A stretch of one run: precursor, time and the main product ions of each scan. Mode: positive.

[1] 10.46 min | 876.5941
strong (>30%): 575.500 576.503 577.507 578.518 579.521 601.516 602.518 603.521 859.761
medium (5-30%): 605.537

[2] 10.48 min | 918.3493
strong (>30%): 613.887 918.345
medium (5-30%): 612.883 614.895

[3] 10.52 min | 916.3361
strong (>30%): 611.878 612.884 916.335
medium (5-30%): 610.870 613.890
weak (<5%): 614.893

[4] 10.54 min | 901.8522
strong (>30%): 600.506 601.517 602.519 603.533 604.535 884.776
medium (5-30%): 578.522 599.502 606.551 628.537

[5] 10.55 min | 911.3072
strong (>30%): 911.302
medium (5-30%): 606.852 607.854 608.859 609.866 610.873 611.879 905.749
weak (<5%): 612.889 613.888

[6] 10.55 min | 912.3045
strong (>30%): 912.313
medium (5-30%): 591.531 607.855 608.860 609.866 610.875 611.879 612.882 894.859 895.775

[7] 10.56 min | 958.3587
strong (>30%): 958.371
medium (5-30%): 59.064
weak (<5%): 100.112 551.500 577.520 601.507 604.532 940.910 941.831 955.326

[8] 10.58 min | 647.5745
strong (>30%): 369.354 647.583
medium (5-30%): 359.288
weak (<5%): 119.090 195.032 367.352 611.390

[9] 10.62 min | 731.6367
strong (>30%): 59.063 731.638
medium (5-30%): 184.072 729.315
weak (<5%): 714.550

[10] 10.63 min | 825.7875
strong (>30%): 551.502 552.505
medium (5-30%): 524.474 580.535
weak (<5%): 523.470

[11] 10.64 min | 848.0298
strong (>30%): 548.505 549.485 550.522 551.492 552.513 573.492 575.506 576.499 830.741
medium (5-30%): 574.495

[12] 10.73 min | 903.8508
strong (>30%): 602.522 603.534 604.536 606.553
medium (5-30%): 601.518 605.550 630.552 886.792

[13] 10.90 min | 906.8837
strong (>30%): 604.536 605.542 606.552 607.555
medium (5-30%): 577.517 603.533 608.567 609.569 633.576 889.808

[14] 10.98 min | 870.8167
strong (>30%): 582.542 870.824
medium (5-30%): 580.536 581.539 583.546
weak (<5%): 573.490 575.495 579.529

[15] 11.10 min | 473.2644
strong (>30%): 195.036 237.083 473.265
medium (5-30%): 59.063 116.968 279.093
weak (<5%): 134.979

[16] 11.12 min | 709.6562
strong (>30%): 59.063 709.652
medium (5-30%): 195.034
weak (<5%): 237.082 452.985 515.377 594.500 691.703 692.464 692.614

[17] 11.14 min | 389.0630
strong (>30%): 195.036
medium (5-30%): 116.968 371.053 389.064
weak (<5%): 134.979

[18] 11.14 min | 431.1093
strong (>30%): 195.036 237.083
medium (5-30%): 116.968 431.110
weak (<5%): 134.979

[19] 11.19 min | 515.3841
strong (>30%): 195.036 237.083 515.382
medium (5-30%): 59.063 238.997 395.115 454.985 455.010 455.225 498.458

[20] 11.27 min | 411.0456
strong (>30%): 217.017
medium (5-30%): 195.035 411.047

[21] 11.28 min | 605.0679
strong (>30%): 217.018 411.044
medium (5-30%): 605.068

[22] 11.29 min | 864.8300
strong (>30%): 565.550 591.567 864.826
medium (5-30%): 563.539 577.516 593.582 847.804
weak (<5%): 579.531 605.539 806.581

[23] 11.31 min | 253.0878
strong (>30%): 59.063 116.968 195.036
medium (5-30%): 134.978 253.090
weak (<5%): 152.988

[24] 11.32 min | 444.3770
strong (>30%): 59.064 427.307 444.379
medium (5-30%): 59.073 129.057 250.183 315.175 384.209 399.249 427.379

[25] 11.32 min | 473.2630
strong (>30%): 195.036 237.081 473.264
medium (5-30%): 59.063 116.969 279.092
weak (<5%): 134.980 413.026 456.315

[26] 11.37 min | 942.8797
strong (>30%): 645.615 942.873
medium (5-30%): 599.500 643.599 669.615 925.851
weak (<5%): 601.520 647.633 671.632

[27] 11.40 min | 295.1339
strong (>30%): 116.968 195.036 237.083
medium (5-30%): 134.978
weak (<5%): 295.138

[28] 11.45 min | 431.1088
strong (>30%): 195.035 237.082
medium (5-30%): 116.968 431.110
weak (<5%): 134.979

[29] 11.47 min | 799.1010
strong (>30%): 217.017 411.045
medium (5-30%): 605.074 799.098
weak (<5%): 393.039 587.057

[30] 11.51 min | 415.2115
strong (>30%): 119.085 415.209
medium (5-30%): 195.035
weak (<5%): 135.079 221.085 295.192 332.948 357.154 397.307 398.178

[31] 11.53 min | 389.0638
strong (>30%): 195.036
medium (5-30%): 116.968 371.053 389.063
weak (<5%): 134.978

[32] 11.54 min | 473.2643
strong (>30%): 195.035 237.084 473.263
medium (5-30%): 59.063 116.968 279.092
weak (<5%): 412.964 413.080

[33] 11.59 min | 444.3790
strong (>30%): 59.063 427.309 444.376
medium (5-30%): 185.115 250.177 315.179 347.313 362.190 384.216 427.371

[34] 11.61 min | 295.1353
strong (>30%): 116.968 195.036 237.083
medium (5-30%): 134.978
weak (<5%): 295.138

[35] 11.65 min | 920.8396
strong (>30%): 623.574 920.840
medium (5-30%): 369.351 647.573
weak (<5%): 367.335

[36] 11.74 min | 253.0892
strong (>30%): 59.063 116.968 195.036
medium (5-30%): 134.978 253.089

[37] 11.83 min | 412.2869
strong (>30%): 217.018 218.021 395.260
medium (5-30%): 87.045 195.035 232.983 293.004 310.975 352.044 371.168

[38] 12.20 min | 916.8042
strong (>30%): 916.816
medium (5-30%): 611.880 612.889 613.891 821.479
weak (<5%): 59.063 722.521 839.458 851.490 881.578

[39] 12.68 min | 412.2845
strong (>30%): 217.018 218.021
medium (5-30%): 195.037 196.039 232.983 293.003 310.976 352.042 371.162 395.264

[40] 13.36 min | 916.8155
strong (>30%): 916.810
medium (5-30%): 59.064
weak (<5%): 611.871 612.866 612.886 722.499 834.601 851.503 881.548 899.716

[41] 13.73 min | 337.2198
strong (>30%): 59.062 279.093
medium (5-30%): 143.118 195.035 201.046 217.014 254.975 276.957 277.024
weak (<5%): 216.949

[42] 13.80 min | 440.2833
strong (>30%): 440.285
medium (5-30%): 87.045 101.061 115.075 173.117 231.159 382.218 405.280 423.254 423.274

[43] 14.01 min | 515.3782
strong (>30%): 455.009 515.382
medium (5-30%): 59.063 195.036 217.017 237.082 238.998 454.969 455.223 498.455

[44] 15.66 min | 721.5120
strong (>30%): 59.063 406.230 451.221 580.534 685.456 703.479
medium (5-30%): 661.106 661.120 661.432 668.452

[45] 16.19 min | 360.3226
strong (>30%): 163.074 360.323
medium (5-30%): 85.029 105.034 127.039 145.049 324.216 325.113 342.229 343.157

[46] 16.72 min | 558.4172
strong (>30%): 541.397 558.421
medium (5-30%): 117.091 175.136 233.171 364.203 498.167 523.461
weak (<5%): 59.052 291.214

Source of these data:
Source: Homo sapiens
Method: positive mode
Time: baseline
Treatment: before aromatase inhibitor therapy
Clinical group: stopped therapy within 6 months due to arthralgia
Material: serum
Study: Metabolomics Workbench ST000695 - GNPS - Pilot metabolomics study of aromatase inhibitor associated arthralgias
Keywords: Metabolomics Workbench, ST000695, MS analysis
